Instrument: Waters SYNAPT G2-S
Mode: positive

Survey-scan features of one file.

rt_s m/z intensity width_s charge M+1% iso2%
409 317.049 1.3e2 15 - - -
409 134.936 1.3e2 10 - - -
411 218.923 2.2e2 19 - - -
411 218.112 1.6e2 7 - - -
412 172.128 2.5e2 16 - - -
412 105.028 1.4e2 13 - - -
413 181.103 1.9e2 17 - - -
413 136.916 1.8e2 23 - - -
413 156.955 1.6e2 19 - - -
413 258.887 1.2e2 8 - - -
414 158.092 3.5e2 8 - - -
414 219.049 3.0e2 8 - - -
417 111.962 3.8e2 8 - - -
417 179.059 2.2e2 19 - - -
417 130.058 1.6e2 11 - - -
417 327.200 1.6e2 12 - - -
418 371.230 1.4e2 16 - - -
418 137.053 1.4e2 7 - - -
418 239.085 1.1e2 10 - - -
419 497.244 3.9e2 4 - - -
419 192.142 3.7e2 5 - - -
419 181.928 3.5e2 4 - - -
419 174.143 3.1e2 7 - - -
419 149.018 3.0e2 25 - - -
419 384.269 2.5e2 4 - - -
419 99.962 2.0e2 29 - - -
419 138.984 2.0e2 10 - - -
420 199.090 4.7e2 7 - - -
420 150.121 2.0e2 15 - - -
420 184.880 1.9e2 17 - - -
421 219.052 4.2e2 27 - - -
421 208.942 3.2e2 7 - - -
421 413.278 2.9e2 7 - - -
421 268.908 2.9e2 12 - - -
422 192.944 3.1e2 7 - - -
422 209.924 2.7e2 47 - - -
422 174.181 2.4e2 5 - - -
422 171.095 2.0e2 14 - - -
422 130.002 1.8e2 31 - - -
422 192.934 1.4e2 13 - - -
